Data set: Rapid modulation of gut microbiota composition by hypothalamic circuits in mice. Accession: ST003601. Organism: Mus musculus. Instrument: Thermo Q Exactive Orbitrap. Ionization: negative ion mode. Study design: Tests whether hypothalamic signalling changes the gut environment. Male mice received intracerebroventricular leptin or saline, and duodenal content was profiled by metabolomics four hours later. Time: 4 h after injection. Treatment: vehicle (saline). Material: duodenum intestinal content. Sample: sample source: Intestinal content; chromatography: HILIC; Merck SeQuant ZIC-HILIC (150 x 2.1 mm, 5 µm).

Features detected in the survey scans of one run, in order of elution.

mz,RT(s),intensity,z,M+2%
166.0269,1722,3.1e4,-,-
117.9300,1722,3.1e4,-,-
144.9786,1722,2.4e4,-,-
253.8268,1725,8.1e4,-,-
130.0885,1725,3.5e4,-,-
219.0148,1725,3.4e4,-,-
161.8435,1728,2.3e5,-,-
222.8963,1728,4.2e4,-,-
189.8706,1728,3.6e4,-,-
271.2271,1728,2.9e4,-,-
189.0416,1728,2.9e4,-,-
91.0276,1731,2.3e5,-,-
159.8463,1731,1.1e5,-,-
295.2278,1731,4.9e4,-,-
208.0547,1731,3.9e4,-,-
204.9325,1731,3.8e4,-,-
160.0415,1731,3.7e4,-,-
338.8132,1731,3.7e4,-,-
185.0573,1731,3.3e4,-,-
247.9173,1735,1.3e5,-,-
249.9220,1735,6.7e4,-,-
112.9909,1735,6.5e4,-,-
205.8403,1735,5.6e4,-,-
162.0571,1735,5.4e4,-,-
115.0161,1735,4.6e4,-,-
158.9922,1735,3.5e4,-,-
200.9555,1735,3.4e4,-,-
120.9025,1735,3.4e4,-,-
128.0115,1735,3.3e4,-,-
151.0160,1735,3.0e4,-,-
121.9526,1735,3.0e4,-,-
132.8691,1738,6.2e5,-,-
201.1251,1738,4.7e4,-,-
293.8228,1738,3.3e4,-,-
98.0257,1738,3.0e4,-,-
226.0653,1738,2.7e4,-,-
148.0417,1738,2.7e4,-,-
151.0412,1738,2.6e4,-,-
137.0003,1741,5.0e4,-,-
280.8541,1741,4.4e4,-,-
232.0463,1741,4.2e4,-,-
166.8374,1741,3.4e4,-,-
192.0344,1741,3.3e4,-,-
117.0571,1744,3.5e4,-,-
139.8739,1744,2.7e4,-,-
91.0275,1748,2.2e5,-,-
187.8704,1748,4.9e4,-,-
251.8383,1748,4.1e4,-,-
126.9305,1748,2.4e4,-,-
91.0018,1751,7.0e5,-,-
400.2790,1751,4.2e4,-,-
165.0568,1751,2.9e4,-,-
183.0574,1754,5.2e4,-,-
143.0724,1754,2.8e4,-,-
132.9931,1757,6.9e5,-,-
66.0097,1757,3.1e5,-,-
202.9297,1757,3.7e4,-,-
339.9273,1757,3.4e4,-,-
327.0948,1757,2.4e4,-,-
163.8406,1760,1.4e5,-,-
138.0321,1760,8.3e4,-,-
235.8646,1760,7.8e4,-,-
164.8401,1760,6.8e4,-,-
304.2362,1760,3.9e4,-,-
250.9202,1760,3.0e4,-,-
127.0526,1760,2.9e4,-,-
133.0155,1764,9.0e5,-,-
255.2326,1764,3.2e4,-,-
160.8359,1764,2.9e4,-,-
144.0466,1764,2.9e4,-,-
140.0003,1764,2.7e4,-,-
83.0255,1767,3.4e5,-,-
140.0113,1767,5.4e4,-,-
177.9138,1767,3.6e4,-,-
92.0351,1767,3.2e4,-,-
182.9243,1773,6.3e4,-,-
91.0014,1777,6.3e5,-,-
183.0052,1777,1.0e5,-,-
182.9979,1780,3.3e5,-,-
182.9962,1780,2.3e5,-,-
162.8429,1780,9.0e4,-,-
91.0224,1780,4.5e4,-,-
222.8962,1780,3.8e4,-,-
164.9951,1780,2.9e4,-,-
174.0419,1780,2.7e4,-,-
133.0155,1783,8.7e5,-,-
146.9739,1783,6.2e4,-,-
210.8432,1783,3.4e4,-,-
136.0357,1783,3.1e4,-,-
177.0421,1783,2.4e4,-,-
187.1093,1786,2.8e4,-,-
201.9979,1786,2.6e4,-,-
101.9819,1790,2.7e4,-,-
229.0131,1793,5.8e4,-,-
146.0292,1793,2.6e4,-,-
125.0005,1796,5.4e4,-,-
350.1258,1796,2.7e4,-,-
91.0073,1799,6.7e5,-,-
164.8403,1799,5.3e4,-,-
115.0413,1799,3.9e4,-,-
164.0114,1799,3.3e4,-,-
236.0053,1799,2.9e4,-,-
190.0191,1799,2.6e4,-,-
304.2360,1799,2.4e4,-,-
90.9860,1802,3.8e4,-,-
183.0052,1806,1.2e5,-,-
125.0257,1806,3.1e4,-,-
94.0166,1806,2.6e4,-,-
132.8691,1809,7.1e5,-,-
112.9828,1809,5.6e4,-,-
120.0215,1812,3.5e4,-,-
182.9683,1812,2.5e4,-,-
133.0155,1815,9.5e5,-,-
228.9851,1815,2.3e5,-,-
91.0276,1815,1.6e5,-,-
148.0296,1815,3.3e4,-,-
162.0783,1815,2.5e4,-,-
183.0183,1815,2.5e4,-,-
83.0255,1819,4.3e5,-,-
66.0097,1819,3.9e5,-,-
146.9610,1819,5.4e4,-,-
112.8973,1819,4.3e4,-,-
228.9008,1819,4.0e4,-,-
151.0160,1819,3.5e4,-,-
165.0567,1819,2.9e4,-,-
181.0377,1819,2.9e4,-,-
212.9799,1819,2.5e4,-,-
98.0257,1819,2.4e4,-,-
74.9403,1819,2.4e4,-,-
255.0097,1822,3.7e4,-,-
82.9723,1828,4.8e5,-,-
182.9828,1828,4.4e5,-,-
72.9433,1828,1.2e5,-,-
183.0052,1828,1.2e5,-,-
137.0003,1828,4.3e4,-,-
112.0054,1828,3.3e4,-,-
146.9478,1828,3.1e4,-,-
400.2792,1828,2.9e4,-,-
128.9343,1832,8.4e5,-,-
185.0573,1832,2.4e4,-,-
66.0097,1835,4.1e5,-,-
138.0321,1835,9.7e4,-,-
160.0161,1835,2.5e4,-,-
167.0471,1835,2.5e4,-,-
198.9352,1835,2.4e4,-,-
140.0113,1838,6.5e4,-,-
168.0314,1838,2.7e4,-,-
293.1776,1841,4.8e4,-,-
135.0518,1841,2.6e4,-,-
128.0366,1845,9.1e5,-,-
140.9771,1845,4.8e4,-,-
251.8384,1845,3.4e4,-,-
337.2053,1845,2.6e4,-,-
184.9852,1845,2.4e4,-,-
90.9814,1848,1.4e5,-,-
183.0052,1848,1.4e5,-,-
177.0424,1848,2.6e4,-,-
132.8691,1854,8.2e5,-,-
229.0038,1854,1.8e5,-,-
140.0114,1854,6.3e4,-,-
92.0106,1854,3.5e4,-,-
200.9320,1854,3.3e4,-,-
132.0679,1854,2.8e4,-,-
132.9930,1857,7.5e5,-,-
182.9976,1857,3.3e5,-,-
229.0062,1857,2.3e5,-,-
138.0320,1857,1.1e5,-,-
140.9874,1857,8.6e4,-,-
194.0831,1857,3.6e4,-,-
253.8352,1857,3.3e4,-,-
164.0114,1857,3.2e4,-,-
159.0786,1857,2.8e4,-,-
182.9814,1861,3.6e5,-,-
182.9224,1861,8.2e4,-,-
137.0003,1861,6.4e4,-,-
149.9893,1861,4.8e4,-,-
195.9769,1861,2.7e4,-,-
213.9381,1861,2.7e4,-,-
200.0322,1861,2.6e4,-,-
90.9808,1864,1.5e5,-,-
353.2004,1864,3.6e4,-,-
119.9870,1864,2.9e4,-,-
127.0526,1864,2.7e4,-,-
148.0296,1864,2.7e4,-,-
229.0131,1867,6.1e4,-,-
129.9375,1867,3.8e4,-,-
91.0189,1867,3.3e4,-,-
90.9901,1867,2.7e4,-,-
182.9685,1867,2.5e4,-,-
68.0142,1870,2.7e4,-,-
208.9859,1870,2.5e4,-,-
164.8920,1874,2.6e4,-,-
291.8990,1874,2.5e4,-,-
146.9479,1874,2.4e4,-,-
157.0518,1880,2.7e4,-,-
92.0105,1883,3.1e4,-,-
91.0161,1887,6.2e4,-,-
229.0165,1887,3.7e4,-,-
213.0002,1887,2.8e4,-,-
183.0193,1887,2.6e4,-,-
